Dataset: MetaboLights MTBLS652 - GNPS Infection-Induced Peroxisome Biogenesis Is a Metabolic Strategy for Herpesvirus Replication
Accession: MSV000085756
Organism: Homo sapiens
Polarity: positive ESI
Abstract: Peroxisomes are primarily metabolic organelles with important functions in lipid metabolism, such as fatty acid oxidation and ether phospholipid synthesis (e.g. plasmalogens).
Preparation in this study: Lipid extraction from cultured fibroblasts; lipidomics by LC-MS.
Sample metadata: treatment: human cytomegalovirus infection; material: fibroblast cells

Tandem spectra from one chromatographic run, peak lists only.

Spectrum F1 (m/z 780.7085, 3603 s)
285.1713  32
467.4726  31
481.2392  419
493.0739  42
495.1703  570
507.1711  424
509.2198  804
521.2465  353
534.5361  62
535.2004  999
537.2802  150
549.1464  433
563.2178  254
577.0697  76
762.2403  37
763.1895  125

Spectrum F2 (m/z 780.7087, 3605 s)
467.1017  47
481.1805  425
493.3061  46
495.0883  556
507.2058  363
509.2339  882
521.2809  370
535.1617  999
535.7045  61
537.2089  152
549.2321  336
563.1120  297
577.2166  132
763.1374  236

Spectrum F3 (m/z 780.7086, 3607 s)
481.1799  357
493.2060  39
495.2065  613
507.2183  271
509.2130  777
521.2214  303
534.6555  63
535.2062  999
537.2572  136
549.2170  297
563.1996  351
577.3802  68
763.1679  148

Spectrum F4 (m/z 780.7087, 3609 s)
481.1851  343
493.2778  39
495.2168  464
507.1465  225
509.1851  555
521.1917  344
535.1927  999
537.2621  141
549.2219  233
563.1830  277
577.0715  57
763.1346  187

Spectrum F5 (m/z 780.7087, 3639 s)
481.1514  195
493.2546  48
495.2183  438
507.1803  340
509.1884  581
521.1987  409
523.2582  86
535.1948  999
537.3004  37
549.2244  111
563.1790  239
577.1965  99
763.1801  166

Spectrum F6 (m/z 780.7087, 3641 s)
481.2155  246
493.2161  44
495.1703  421
507.1839  337
509.2212  657
521.1801  426
523.2256  114
535.2178  999
537.2218  75
549.1676  175
563.1627  239
577.2292  95
763.2239  162

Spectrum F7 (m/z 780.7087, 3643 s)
481.1895  207
493.1593  72
495.2124  456
507.1934  422
509.1819  585
509.6987  33
521.3019  482
523.2580  119
535.2018  999
537.2072  100
549.2164  170
563.1841  236
577.2310  110
763.1783  206

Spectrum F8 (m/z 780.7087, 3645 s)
479.1989  51
481.1526  268
493.3265  74
495.1964  471
507.1546  527
509.2299  688
521.2216  532
523.1937  134
535.1722  999
537.2099  147
549.1945  164
563.2073  296
577.2573  108
763.1627  224

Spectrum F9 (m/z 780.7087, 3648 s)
479.3033  55
481.2272  213
493.1691  95
495.1667  360
506.7211  36
507.2255  489
509.2253  635
521.1969  546
523.2056  147
535.1988  999
535.7821  31
537.1786  188
549.3124  109
563.2335  253
577.2445  101
763.1757  195

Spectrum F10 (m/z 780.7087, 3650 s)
479.2324  47
481.2117  225
493.2869  100
495.1979  516
507.1806  567
509.2159  717
521.1863  616
523.1580  208
535.1924  999
535.6970  67
537.2596  204
549.3272  142
563.1741  279
577.3104  108
763.1911  196

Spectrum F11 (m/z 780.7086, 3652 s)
481.1450  199
493.1050  125
495.1706  475
507.1263  535
509.1977  622
521.2132  518
523.1830  239
535.1888  999
537.2612  281
549.3528  139
563.3212  209
577.2635  127
763.1227  202

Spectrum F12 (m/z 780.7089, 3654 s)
479.2061  58
481.2476  240
493.2876  183
495.1695  517
507.1454  560
509.1625  669
521.1206  546
521.6439  62
523.1855  217
535.1964  999
537.2181  301
549.3230  114
563.1576  243
577.3632  63
605.3029  36
763.1130  169

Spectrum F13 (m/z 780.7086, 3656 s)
479.1117  66
481.2263  226
493.3466  99
495.1762  459
495.6991  35
507.1820  641
509.1655  666
509.7223  38
521.1578  588
521.7157  36
523.3306  299
534.7430  68
535.2437  999
537.2501  403
549.2148  117
563.2307  183
577.2968  117
605.4377  30
763.0714  288

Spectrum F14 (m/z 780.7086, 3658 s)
481.1326  250
493.2533  169
495.2050  411
507.1610  637
509.2537  656
521.1803  504
523.1961  295
535.1728  999
537.2236  427
549.1652  96
551.1759  32
563.2946  199
577.3715  82
762.7930  78
763.3548  110

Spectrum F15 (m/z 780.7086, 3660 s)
479.3363  31
481.1326  194
493.0941  159
495.1685  416
507.1175  843
509.2007  615
521.1591  566
523.1541  347
535.1628  999
535.7072  76
537.1580  508
537.7142  37
549.2410  55
563.3473  187
577.3438  115
605.3349  42
762.2416  46
763.2665  167

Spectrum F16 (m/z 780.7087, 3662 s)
479.1897  58
481.2977  123
493.3029  92
495.1781  361
507.1517  586
509.1707  622
521.1793  627
523.2893  320
535.1985  999
537.2263  427
549.3323  41
551.3793  32
563.2808  134
577.3156  56
762.6486  40
763.4340  135

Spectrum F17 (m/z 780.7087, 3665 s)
481.2853  155
493.2008  105
494.6513  65
495.2249  488
507.1783  603
509.1911  862
520.7202  33
521.2440  660
523.3048  398
535.1632  999
535.6998  62
537.2333  542
549.4324  94
551.3243  83
562.8759  46
563.4279  58
576.9214  40
605.3397  34
762.6743  58
763.3797  212

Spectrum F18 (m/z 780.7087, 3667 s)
479.0681  41
481.3189  105
493.2326  102
495.1750  455
507.1549  559
509.1762  833
521.1180  369
521.6728  58
523.1584  419
535.2269  999
536.8026  47
537.3596  278
549.3450  71
551.5164  32
563.1300  78
577.2726  55
762.5657  37
763.3696  203

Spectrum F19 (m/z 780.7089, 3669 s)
479.3961  40
481.3453  62
493.1985  125
495.2233  628
506.7144  40
507.3211  402
509.1736  999
521.1606  623
521.6879  42
523.2375  416
535.1682  917
535.7028  35
536.7359  47
537.3144  356
549.2880  109
551.3270  61
563.3398  91
577.3041  39
762.4777  39
763.3856  138

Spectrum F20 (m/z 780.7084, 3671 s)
479.3042  52
481.1797  73
493.2183  91
494.5733  33
495.1852  407
506.6185  41
507.2798  565
509.2589  999
521.1968  526
523.2383  360
534.6268  42
535.2178  939
537.2355  286
548.9227  40
549.4938  57
551.3902  40
563.2071  77
763.1725  109

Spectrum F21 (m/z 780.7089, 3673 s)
481.2655  66
493.2165  104
494.6627  40
495.2402  512
507.1610  460
509.2094  999
521.1960  485
523.2747  370
535.1904  925
537.3425  251
549.1440  125
551.2909  93
563.2299  60
763.1915  136

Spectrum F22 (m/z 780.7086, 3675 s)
285.2801  39
479.2118  44
481.1954  46
493.1581  49
495.1852  479
507.1477  444
509.1674  999
509.7111  55
521.2361  464
523.2401  326
535.1519  789
535.6978  41
537.2285  251
549.1917  63
551.3047  59
563.2137  84
762.4955  37
763.1649  127

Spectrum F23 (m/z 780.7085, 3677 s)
313.2905  39
481.2302  43
493.2606  50
495.1858  481
507.1886  323
509.1818  999
521.1804  420
523.2084  381
535.1879  703
537.1989  191
549.1813  66
551.3678  50
563.2192  49
763.1992  107

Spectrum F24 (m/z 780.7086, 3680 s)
299.2613  31
481.2491  71
493.2793  53
495.1798  519
507.1781  342
509.2030  999
521.1781  433
523.2189  395
535.1666  885
535.6977  59
537.2621  225
549.2559  53
551.2250  79
563.3362  81
762.7541  54
763.3463  107

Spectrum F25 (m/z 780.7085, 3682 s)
285.1086  57
479.2005  33
493.2862  34
495.1949  514
507.1279  281
509.1784  999
521.2188  358
523.2100  311
534.6115  43
535.2233  734
536.8245  43
537.4236  131
549.2250  65
551.2022  46
563.3592  58
763.1813  125

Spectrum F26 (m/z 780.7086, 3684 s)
481.2982  41
493.2457  41
495.1977  469
507.1660  324
509.1817  999
509.6956  68
521.1770  386
523.1682  400
523.7023  39
535.1980  732
537.2474  182
549.4084  34
551.2090  42
563.3429  87
763.1531  79

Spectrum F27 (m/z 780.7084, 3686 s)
481.1726  48
495.1840  363
507.2311  300
509.2144  999
521.1797  333
523.1755  324
535.1747  660
537.2154  200
549.2654  74
551.2373  51
563.2902  51
763.2381  62

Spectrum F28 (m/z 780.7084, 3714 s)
235.1081  39
392.1264  57
479.0999  88
481.3844  253
493.2404  261
495.2719  453
507.1035  999
508.7951  34
509.3094  547
521.3078  628
522.9086  202
523.4283  547
527.0496  39
535.2208  724
537.2573  535
549.1223  61
551.2657  176
563.3316  87
563.8825  38
577.4262  45
607.4492  41
624.9733  34
638.5563  33
663.1147  34
675.9662  36
679.1179  36
681.1947  74
682.0685  63
745.3559  73
748.6212  31
762.6115  47
763.3839  135

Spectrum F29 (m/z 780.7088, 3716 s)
280.2007  100
365.2094  35
390.1257  40
412.2638  44
435.0266  35
479.2827  113
495.2876  292
507.2425  683
509.3406  284
521.2134  453
523.3022  597
528.0587  36
534.6125  46
535.2812  999
537.3010  584
549.1599  144
550.8772  40
551.4199  169
562.7936  40
565.3688  52
579.5138  148
612.9900  32
619.5297  54
633.0295  35
638.9124  54
639.4606  32
645.5572  33
661.1390  33
663.0101  87
682.1020  110
683.9865  48
706.4781  81
717.0396  73
727.2435  52
762.3351  92
763.2765  312

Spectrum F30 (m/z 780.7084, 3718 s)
479.5040  147
480.1946  46
481.1753  158
489.1230  47
493.3155  134
495.3354  401
498.0308  50
507.1522  999
509.2667  868
521.2235  603
521.8172  78
523.2540  922
528.9684  62
532.1932  52
535.2624  615
536.4738  95
537.3788  558
547.2955  55
548.3367  51
549.2712  64
551.3846  135
563.2769  163
565.0516  66
579.3707  101
584.3815  92
596.6097  46
623.1071  57
627.3693  43
638.7917  41
668.5456  49
727.0382  38
744.7379  80
759.4394  57
761.9320  99
762.8554  194
780.7066  44
